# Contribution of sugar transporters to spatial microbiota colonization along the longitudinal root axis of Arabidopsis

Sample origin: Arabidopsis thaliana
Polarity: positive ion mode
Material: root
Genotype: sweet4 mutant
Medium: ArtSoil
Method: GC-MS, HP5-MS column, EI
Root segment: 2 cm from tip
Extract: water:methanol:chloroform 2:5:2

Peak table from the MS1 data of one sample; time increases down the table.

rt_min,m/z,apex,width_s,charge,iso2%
10.93,129.0,7.6e3,4,-,-
10.93,207.0,7.4e3,2,1,-
10.93,203.0,7.2e3,2,-,-
10.93,116.0,6.8e3,2,-,-
10.93,135.0,6.7e3,2,1,-
10.93,204.0,5.4e3,2,-,-
10.93,115.0,4.6e3,2,-,-
10.93,222.0,4.5e3,2,-,-
10.93,151.0,3.6e3,2,1,14
10.93,61.0,3.5e3,2,-,-
10.93,163.1,3.0e3,2,-,-
10.93,105.0,2.6e3,2,-,-
10.93,291.0,2.4e3,2,1,-
10.93,350.1,2.3e3,2,1,23
10.93,157.0,1.9e3,3,-,-
10.93,299.0,1.8e3,2,1,-
10.93,88.9,1.7e3,2,-,-
10.93,159.0,1.6e3,2,-,-
10.95,84.0,3.0e3,5,-,-
10.96,209.0,2.5e3,2,1,-
10.96,137.0,2.1e3,2,1,21
10.99,97.1,4.1e3,4,-,-
10.99,99.1,4.1e3,4,-,-
10.99,123.0,2.1e3,2,-,-
10.99,109.0,2.0e3,2,-,-
11.02,175.1,3.3e3,4,-,-
11.02,200.1,1.7e3,2,-,-
11.02,174.1,1.3e4,2,-,-
11.02,86.0,2.5e3,4,-,-
11.02,102.0,1.8e3,2,-,-
11.03,103.0,8.1e3,2,-,-
11.03,161.1,7.2e3,2,1,11
11.03,146.1,3.8e3,1,-,-
11.03,88.0,3.1e3,2,-,-
11.03,145.0,2.3e3,2,-,-
11.03,83.0,2.0e3,4,-,-
11.03,243.1,1.5e4,2,1,11
11.03,115.1,1.3e4,2,-,-
11.03,100.0,1.1e4,2,-,-
11.03,128.0,7.3e3,2,-,-
